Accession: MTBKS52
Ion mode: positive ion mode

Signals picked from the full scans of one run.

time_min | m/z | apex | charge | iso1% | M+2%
0.04 | 130.008 | 5.1e0 | - | - | -
0.06 | 297.092 | 4.1e0 | - | - | -
0.07 | 140.962 | 7.1e0 | - | - | -
0.08 | 139.023 | 2.0e0 | - | - | -
0.08 | 241.891 | 1.4e1 | - | - | -
0.08 | 118.941 | 3.0e0 | - | - | -
0.09 | 110.014 | 3.0e0 | - | - | -
0.11 | 408.781 | 4.1e0 | - | - | -
0.11 | 105.963 | 4.1e0 | - | - | -
0.12 | 159.978 | 6.1e0 | - | - | -
0.13 | 186.964 | 2.6e1 | - | - | -
0.13 | 135.946 | 7.1e0 | - | - | -
0.13 | 101.973 | 6.1e0 | - | - | -
0.14 | 112.960 | 8.1e0 | - | - | -
0.17 | 117.932 | 1.0e1 | - | - | -
0.17 | 112.954 | 6.1e0 | - | - | -
0.17 | 131.970 | 3.0e0 | - | - | -
0.18 | 102.016 | 6.1e0 | - | - | -
0.19 | 156.974 | 4.1e0 | - | - | -
0.20 | 145.959 | 9.8e0 | - | - | -
0.20 | 107.951 | 7.1e0 | - | - | -
0.20 | 124.959 | 4.1e0 | - | - | -
0.21 | 114.972 | 1.5e1 | - | - | -
0.21 | 115.967 | 7.7e0 | - | - | -
0.23 | 145.936 | 2.4e1 | - | - | -
0.23 | 117.937 | 1.2e1 | - | - | -
0.24 | 160.970 | 3.0e0 | - | - | -
0.25 | 303.877 | 5.1e0 | - | - | -
0.25 | 126.973 | 3.0e0 | - | - | -
0.25 | 118.950 | 6.1e0 | - | - | -
0.25 | 130.019 | 4.1e0 | - | - | -
0.26 | 118.943 | 6.1e0 | - | - | -
0.26 | 139.030 | 6.1e0 | - | - | -
0.30 | 145.938 | 2.5e1 | - | - | -
0.31 | 114.975 | 8.1e0 | - | - | -
0.31 | 102.021 | 3.0e0 | - | - | -
0.32 | 186.959 | 2.8e1 | - | - | -
0.32 | 116.974 | 3.0e0 | - | - | -
0.32 | 146.936 | 3.0e0 | - | - | -
0.34 | 142.965 | 1.5e1 | - | - | -
0.36 | 105.967 | 6.1e0 | - | - | -
0.36 | 236.948 | 5.1e0 | - | - | -
0.36 | 297.071 | 2.0e0 | - | - | -
0.37 | 100.933 | 4.1e0 | - | - | -
0.38 | 171.144 | 2.0e0 | - | - | -
0.40 | 149.955 | 6.1e0 | - | - | -
0.42 | 128.954 | 3.0e1 | - | - | -
0.43 | 131.976 | 2.0e0 | - | - | -
0.44 | 281.060 | 3.0e0 | - | - | -
0.45 | 145.933 | 1.8e1 | - | - | -
0.45 | 137.964 | 3.0e0 | - | - | -
0.46 | 117.935 | 1.2e1 | - | - | -
0.46 | 107.951 | 5.5e0 | - | - | -
0.46 | 262.857 | 6.1e0 | - | - | -
0.46 | 102.089 | 5.4e0 | - | - | -
0.48 | 142.965 | 1.2e1 | - | - | -
0.48 | 112.973 | 7.1e0 | - | - | -
0.49 | 139.030 | 2.6e0 | - | - | -
0.51 | 128.952 | 3.0e1 | - | - | -
0.51 | 139.959 | 5.7e0 | - | - | -
0.52 | 130.009 | 4.1e0 | - | - | -
0.52 | 100.509 | 3.0e0 | - | - | -
0.52 | 158.001 | 7.5e0 | - | - | -
0.53 | 117.939 | 2.0e1 | - | - | -
0.53 | 142.965 | 1.2e1 | - | - | -
0.54 | 145.941 | 1.8e1 | - | - | -
0.54 | 241.897 | 8.1e0 | - | - | -
0.56 | 154.967 | 6.1e0 | - | - | -
0.57 | 186.959 | 2.3e1 | - | - | -
0.57 | 185.985 | 5.1e0 | - | - | -
0.57 | 114.968 | 6.1e0 | - | - | -
0.57 | 140.962 | 3.5e0 | - | - | -
0.58 | 111.969 | 6.1e0 | - | - | -
0.58 | 115.970 | 4.1e0 | - | - | -
0.60 | 139.966 | 1.1e1 | - | - | -
0.61 | 118.944 | 1.0e1 | - | - | -
0.62 | 158.011 | 8.5e0 | - | - | -
0.63 | 128.954 | 3.1e1 | - | - | -
0.63 | 145.936 | 2.3e1 | - | - | -
0.64 | 142.961 | 1.1e1 | - | - | -
0.64 | 106.999 | 2.0e0 | - | - | -
0.65 | 143.961 | 1.5e1 | - | - | -
0.69 | 133.001 | 2.8e1 | - | - | -
0.69 | 124.039 | 6.7e0 | - | - | -
0.70 | 123.044 | 2.8e1 | - | - | -
0.71 | 441.878 | 3.2e1 | - | - | -
0.71 | 452.907 | 3.2e1 | - | - | -
0.71 | 297.953 | 2.4e1 | - | - | -
0.71 | 116.988 | 2.1e1 | - | - | -
0.71 | 185.967 | 2.1e1 | - | - | -
0.71 | 105.004 | 2.0e1 | - | - | -
0.71 | 682.852 | 1.9e1 | - | - | -
0.72 | 265.936 | 2.8e1 | - | - | -
0.72 | 442.891 | 2.7e1 | - | - | -
0.72 | 242.005 | 2.6e1 | - | - | -
0.72 | 105.968 | 7.6e0 | - | - | -
0.78 | 1033.511 | 3.1e1 | - | - | -
0.79 | 1241.424 | 2.9e1 | - | - | -
0.79 | 1379.345 | 2.8e1 | - | - | -
0.84 | 109.030 | 1.4e1 | - | - | -
0.86 | 118.087 | 3.7e1 | - | - | -
0.91 | 427.097 | 2.3e1 | - | - | -
0.94 | 109.032 | 2.8e1 | - | - | -
0.94 | 448.169 | 2.8e1 | - | - | -
0.94 | 204.089 | 2.5e1 | - | - | -
0.94 | 157.014 | 1.8e1 | - | - | -
0.94 | 143.036 | 1.2e1 | - | - | -
0.95 | 115.041 | 2.5e1 | - | - | -
0.95 | 367.111 | 1.6e1 | - | - | -
0.96 | 337.089 | 3.5e1 | - | - | -
0.96 | 631.152 | 2.3e1 | - | - | -
0.96 | 102.056 | 1.4e1 | - | - | -
0.97 | 494.020 | 2.9e1 | - | - | -
0.97 | 455.008 | 1.2e1 | - | - | -
0.98 | 889.066 | 1.5e1 | - | - | -
0.98 | 995.078 | 1.2e1 | - | - | -
0.98 | 184.069 | 1.1e1 | - | - | -
0.99 | 519.002 | 1.6e1 | - | - | -
1.00 | 174.894 | 1.6e1 | - | - | -
1.00 | 321.969 | 1.3e1 | - | - | -
1.01 | 397.042 | 1.9e1 | - | - | -
1.01 | 368.004 | 1.6e1 | - | - | -
1.01 | 393.997 | 1.2e1 | - | - | -
1.01 | 276.120 | 1.0e1 | - | - | -
1.01 | 233.989 | 8.8e0 | - | - | -
1.02 | 110.006 | 3.0e0 | - | - | -
1.03 | 591.980 | 1.6e1 | - | - | -
1.04 | 141.962 | 2.4e1 | - | - | -
1.04 | 322.092 | 1.3e1 | - | - | -
1.07 | 331.955 | 6.8e0 | - | - | -
1.07 | 133.061 | 1.7e1 | - | - | -
1.07 | 202.951 | 6.1e0 | - | - | -
1.10 | 113.969 | 2.0e1 | - | - | -
1.10 | 543.124 | 1.7e1 | - | - | -
1.10 | 324.021 | 1.0e1 | - | - | -
1.11 | 130.968 | 1.1e1 | - | - | -
1.11 | 152.065 | 9.1e0 | - | - | -
1.11 | 105.113 | 6.1e0 | - | - | -
1.11 | 332.954 | 5.1e0 | - | - | -
1.12 | 321.969 | 2.4e1 | - | - | -
1.12 | 205.955 | 2.2e1 | - | - | -
1.12 | 334.980 | 1.0e1 | - | - | -
1.12 | 394.997 | 1.2e1 | - | - | -
1.13 | 368.002 | 1.0e1 | - | - | -
1.13 | 362.004 | 1.0e1 | - | - | -
1.13 | 219.023 | 9.1e0 | - | - | -
1.14 | 406.996 | 7.4e0 | - | - | -
1.14 | 189.959 | 7.1e0 | - | - | -
1.16 | 123.058 | 1.0e1 | - | - | -
1.16 | 233.992 | 8.1e0 | - | - | -
1.16 | 225.010 | 2.0e0 | - | - | -
1.17 | 128.954 | 1.7e1 | - | - | -
1.17 | 115.040 | 1.4e1 | - | - | -
1.17 | 314.983 | 1.0e1 | - | - | -
1.17 | 146.090 | 3.0e0 | - | - | -
1.18 | 276.124 | 2.9e1 | - | - | -
1.18 | 157.013 | 1.9e1 | - | - | -
1.18 | 133.058 | 1.5e1 | - | - | -
1.18 | 120.063 | 5.1e0 | - | - | -
1.18 | 102.092 | 5.1e0 | - | - | -
1.18 | 475.191 | 2.0e0 | - | - | -
1.18 | 112.952 | 3.0e0 | - | - | -
1.19 | 116.027 | 4.1e0 | - | - | -
1.19 | 171.020 | 3.0e0 | - | - | -
1.20 | 141.963 | 3.5e1 | - | - | -
1.21 | 130.965 | 1.5e1 | - | - | -
1.22 | 127.043 | 8.1e0 | - | - | -
1.22 | 125.032 | 4.1e0 | - | - | -
1.22 | 182.966 | 4.1e0 | - | - | -
1.23 | 338.098 | 6.1e0 | - | - | -
1.24 | 383.085 | 1.3e1 | - | - | -
1.24 | 130.010 | 4.1e0 | - | - | -
1.25 | 174.077 | 1.7e1 | - | - | -
1.26 | 113.966 | 2.4e1 | - | - | -
1.26 | 102.059 | 6.1e0 | - | - | -
1.26 | 159.957 | 5.1e0 | - | - | -
1.26 | 125.033 | 4.1e0 | - | - | -
1.26 | 224.950 | 3.0e0 | - | - | -
1.27 | 397.047 | 1.0e1 | - | - | -
1.27 | 149.952 | 5.1e0 | - | - | -
1.27 | 345.005 | 2.0e0 | - | - | -
1.28 | 145.969 | 1.3e1 | - | - | -
1.28 | 275.988 | 1.1e1 | - | - | -
1.28 | 136.064 | 1.1e1 | - | - | -
1.29 | 128.951 | 2.1e1 | - | - | -
1.29 | 146.097 | 2.6e1 | - | - | -
1.29 | 244.095 | 1.7e1 | - | - | -
1.29 | 407.005 | 9.1e0 | - | - | -
1.30 | 112.050 | 3.0e1 | - | - | -
1.31 | 143.032 | 2.1e1 | - | - | -
1.31 | 147.078 | 1.0e1 | - | - | -
1.31 | 305.018 | 5.1e0 | - | - | -
1.32 | 495.000 | 6.1e0 | - | - | -
1.33 | 269.973 | 5.1e0 | - | - | -
1.33 | 465.040 | 3.0e0 | - | - | -
1.34 | 329.944 | 7.5e0 | - | - | -
1.34 | 158.013 | 8.1e0 | - | - | -
1.35 | 100.510 | 3.0e0 | - | - | -
1.35 | 296.931 | 3.0e0 | - | - | -
1.35 | 599.894 | 2.0e0 | - | - | -
1.36 | 229.951 | 6.5e0 | - | - | -
1.37 | 113.965 | 2.1e1 | - | - | -
1.37 | 268.974 | 7.3e0 | - | - | -
1.37 | 322.590 | 4.1e0 | - | - | -
1.39 | 202.952 | 6.1e0 | - | - | -
1.40 | 286.981 | 1.2e1 | - | - | -
1.40 | 432.964 | 6.1e0 | - | - | -
1.40 | 139.965 | 4.6e0 | - | - | -
1.40 | 277.033 | 1.7e1 | - | - | -
1.40 | 113.023 | 1.1e1 | - | - | -
1.40 | 261.053 | 1.0e1 | - | - | -
1.41 | 231.014 | 7.1e0 | - | - | -
1.41 | 388.992 | 3.0e0 | - | - | -
1.42 | 104.056 | 2.5e1 | - | - | -
1.42 | 123.056 | 1.2e1 | - | - | -
1.42 | 152.057 | 8.0e0 | - | - | -
1.43 | 148.068 | 1.2e1 | - | - | -
1.43 | 130.048 | 8.1e0 | - | - | -
1.43 | 276.963 | 4.1e0 | - | - | -
1.43 | 217.004 | 2.0e0 | - | - | -
1.44 | 102.054 | 1.1e1 | - | - | -
1.44 | 349.962 | 3.0e0 | - | - | -
1.45 | 102.093 | 5.1e0 | - | - | -
1.45 | 128.955 | 2.3e1 | - | - | -
1.45 | 140.962 | 6.5e0 | - | - | -
1.45 | 142.963 | 6.1e0 | - | - | -
1.45 | 111.034 | 3.0e0 | - | - | -
1.49 | 461.985 | 3.2e1 | - | - | -
1.49 | 143.958 | 1.2e1 | - | - | -
1.51 | 335.943 | 2.8e1 | 1 | 25 | -
1.51 | 485.026 | 7.1e0 | - | - | -
1.51 | 357.937 | 3.0e0 | - | - | -
1.51 | 514.150 | 2.0e0 | - | - | -
1.51 | 409.030 | 3.0e1 | - | - | -
1.51 | 187.111 | 1.1e1 | - | - | -
1.52 | 215.018 | 2.7e1 | - | - | -
1.52 | 189.120 | 1.7e1 | - | - | -
1.52 | 322.005 | 1.1e1 | - | - | -
1.52 | 158.012 | 3.5e0 | - | - | -
1.53 | 263.962 | 3.0e1 | - | - | -
1.54 | 338.093 | 2.6e1 | - | - | -
1.56 | 234.998 | 3.0e0 | - | - | -
1.57 | 107.956 | 3.0e0 | - | - | -
1.58 | 113.965 | 2.4e1 | - | - | -
1.59 | 114.974 | 1.0e1 | - | - | -
1.59 | 117.947 | 7.1e0 | - | - | -
1.59 | 113.028 | 2.0e0 | - | - | -
1.59 | 206.028 | 2.0e0 | - | - | -
1.59 | 269.106 | 2.0e0 | - | - | -
1.60 | 133.049 | 2.0e0 | - | - | -
1.61 | 259.972 | 6.1e0 | - | - | -
1.61 | 114.059 | 5.1e0 | - | - | -
1.61 | 171.038 | 3.0e0 | - | - | -
1.62 | 143.962 | 2.3e1 | - | - | -
1.62 | 142.961 | 6.1e0 | - | - | -
1.62 | 130.052 | 2.9e1 | - | - | -
1.62 | 166.056 | 6.1e0 | - | - | -
1.63 | 130.969 | 2.5e1 | - | - | -
1.64 | 104.106 | 1.1e1 | - | - | -
1.64 | 131.967 | 3.0e0 | - | - | -
1.65 | 213.970 | 4.1e0 | - | - | -
1.65 | 140.965 | 4.1e0 | - | - | -
1.66 | 228.976 | 2.1e1 | - | - | -
1.66 | 102.014 | 4.1e0 | - | - | -
1.67 | 115.969 | 7.5e0 | - | - | -
1.68 | 143.961 | 1.5e1 | - | - | -
1.68 | 131.967 | 3.0e0 | - | - | -
1.69 | 170.083 | 9.1e0 | - | - | -
1.69 | 139.991 | 4.1e0 | - | - | -
1.70 | 166.055 | 1.9e1 | - | - | -
1.70 | 115.037 | 7.6e0 | - | - | -
1.70 | 148.064 | 5.1e0 | - | - | -
1.72 | 277.030 | 4.1e0 | - | - | -
1.72 | 484.140 | 3.0e0 | - | - | -
1.73 | 128.953 | 3.6e1 | - | - | -
1.73 | 124.048 | 1.4e1 | - | - | -
1.73 | 104.110 | 7.1e0 | - | - | -
1.73 | 156.968 | 4.9e0 | - | - | -
1.73 | 138.970 | 3.0e0 | - | - | -
1.73 | 163.934 | 2.0e0 | - | - | -
1.76 | 185.999 | 3.0e0 | - | - | -
1.78 | 114.980 | 7.7e0 | - | - | -
1.78 | 201.955 | 6.1e0 | - | - | -
1.79 | 101.969 | 2.3e0 | - | - | -
1.80 | 645.172 | 1.2e1 | - | - | -
1.81 | 290.567 | 1.2e1 | - | - | -
1.82 | 130.971 | 3.0e1 | - | - | -
1.82 | 331.073 | 2.2e1 | - | - | -
1.82 | 697.089 | 1.6e1 | - | - | -
1.82 | 159.972 | 4.6e0 | - | - | -
1.83 | 315.995 | 1.3e1 | - | - | -
1.83 | 184.980 | 8.4e0 | - | - | -
1.84 | 130.965 | 2.2e1 | - | - | -
1.84 | 114.968 | 1.3e1 | - | - | -
1.85 | 145.012 | 1.3e1 | - | - | -
1.86 | 229.158 | 2.7e1 | - | - | -
1.86 | 205.036 | 2.1e1 | - | - | -
1.87 | 119.051 | 3.1e1 | - | - | -
1.87 | 304.155 | 7.1e0 | - | - | -
1.88 | 409.087 | 1.3e1 | - | - | -
1.88 | 269.565 | 5.1e0 | - | - | -
1.89 | 219.143 | 3.6e1 | - | - | -
1.89 | 173.968 | 4.1e0 | - | - | -
1.89 | 120.059 | 2.0e0 | - | - | -
1.89 | 111.019 | 6.1e0 | - | - | -
1.90 | 130.049 | 2.0e1 | - | - | -
1.90 | 317.003 | 4.1e0 | - | - | -
1.91 | 104.099 | 4.1e0 | - | - | -
1.91 | 103.049 | 4.1e0 | - | - | -
1.92 | 159.036 | 1.6e1 | - | - | -
1.93 | 202.955 | 4.1e0 | - | - | -
1.94 | 113.969 | 2.8e1 | - | - | -
1.94 | 169.015 | 2.3e1 | - | - | -
1.94 | 154.963 | 5.1e0 | - | - | -
1.94 | 100.510 | 5.1e0 | - | - | -
1.94 | 182.971 | 6.3e0 | - | - | -
1.94 | 139.026 | 4.1e0 | - | - | -
1.94 | 148.055 | 3.0e0 | - | - | -
1.97 | 133.110 | 2.9e1 | - | - | -
1.97 | 914.256 | 4.1e0 | - | - | -
1.98 | 121.068 | 2.3e1 | - | - | -
1.98 | 186.964 | 1.8e1 | - | - | -
2.00 | 307.077 | 1.6e1 | - | - | -
2.00 | 311.125 | 1.0e1 | - | - | -
2.01 | 322.097 | 7.7e0 | - | - | -
2.01 | 158.021 | 3.0e0 | - | - | -
2.01 | 234.991 | 2.0e0 | - | - | -
2.02 | 115.969 | 7.1e0 | - | - | -
2.02 | 114.972 | 7.0e0 | - | - | -
2.03 | 169.014 | 8.1e0 | - | - | -
2.04 | 116.073 | 2.5e1 | - | - | -
2.05 | 288.210 | 1.0e1 | - | - | -
2.05 | 236.942 | 3.0e0 | - | - | -
2.05 | 194.116 | 2.0e0 | - | - | -
2.06 | 186.080 | 1.0e1 | - | - | -
2.07 | 186.958 | 1.6e1 | - | - | -
2.08 | 101.018 | 4.1e0 | - | - | -
2.10 | 169.981 | 5.1e0 | - | - | -
2.11 | 201.126 | 6.1e0 | - | - | -
2.12 | 241.154 | 1.0e1 | - | - | -
2.12 | 102.089 | 8.1e0 | - | - | -
2.12 | 191.954 | 5.2e0 | - | - | -
2.12 | 130.004 | 4.1e0 | - | - | -
2.13 | 388.092 | 2.0e0 | - | - | -
2.15 | 143.961 | 9.1e0 | - | - | -
2.16 | 156.972 | 7.1e0 | - | - | -
2.16 | 120.087 | 4.1e0 | - | - | -
2.17 | 369.068 | 4.1e0 | - | - | -
2.18 | 114.056 | 6.1e0 | - | - | -
2.19 | 112.962 | 9.1e0 | - | - | -
2.19 | 136.065 | 5.1e0 | - | - | -
2.19 | 284.172 | 3.0e0 | - | - | -
2.20 | 568.135 | 3.4e1 | - | - | -
2.22 | 124.963 | 4.1e0 | - | - | -
2.22 | 107.073 | 2.0e0 | - | - | -
2.22 | 150.056 | 1.2e1 | - | - | -
2.23 | 102.096 | 1.2e1 | - | - | -
2.23 | 130.005 | 6.1e0 | - | - | -
2.25 | 153.050 | 4.1e0 | - | - | -
2.25 | 130.048 | 3.0e0 | - | - | -
2.26 | 100.508 | 6.1e0 | - | - | -
2.27 | 129.037 | 2.0e0 | - | - | -
2.28 | 112.023 | 8.1e0 | - | - | -
2.28 | 183.987 | 3.0e0 | - | - | -
2.29 | 158.007 | 1.2e1 | - | - | -
2.30 | 186.961 | 2.7e1 | - | - | -
2.31 | 111.023 | 2.2e1 | - | - | -
2.31 | 111.983 | 6.1e0 | - | - | -
2.33 | 137.965 | 4.1e0 | - | - | -
2.34 | 115.971 | 9.0e0 | - | - | -
2.34 | 120.079 | 5.1e0 | - | - | -
2.35 | 283.134 | 1.4e1 | - | - | -
2.36 | 143.959 | 8.1e0 | - | - | -
2.37 | 137.996 | 3.0e0 | - | - | -
2.38 | 142.965 | 5.1e0 | - | - | -
2.38 | 186.965 | 2.3e1 | - | - | -
2.38 | 114.972 | 1.4e1 | - | - | -
2.38 | 117.964 | 4.1e0 | - | - | -
2.39 | 182.971 | 8.1e0 | - | - | -
2.39 | 126.967 | 4.1e0 | - | - | -
2.40 | 110.015 | 4.2e0 | - | - | -
2.41 | 158.003 | 1.1e1 | - | - | -
2.41 | 117.935 | 9.2e0 | - | - | -
2.41 | 115.965 | 8.1e0 | - | - | -
2.41 | 120.086 | 7.1e0 | - | - | -
2.41 | 100.506 | 5.1e0 | - | - | -
2.42 | 145.929 | 1.4e1 | - | - | -
2.42 | 112.960 | 1.4e1 | - | - | -
2.42 | 179.046 | 8.1e0 | - | - | -
2.46 | 138.056 | 1.2e1 | - | - | -
2.46 | 102.013 | 7.4e0 | - | - | -
2.46 | 118.085 | 5.1e0 | - | - | -
2.48 | 111.025 | 1.6e1 | - | - | -
2.48 | 375.207 | 5.1e0 | - | - | -
2.48 | 185.941 | 3.0e0 | - | - | -
2.48 | 157.045 | 3.0e0 | - | - | -
2.48 | 186.146 | 2.0e0 | - | - | -
2.50 | 139.028 | 6.1e0 | - | - | -
2.50 | 236.937 | 4.1e0 | - | - | -
2.51 | 171.998 | 6.1e0 | - | - | -
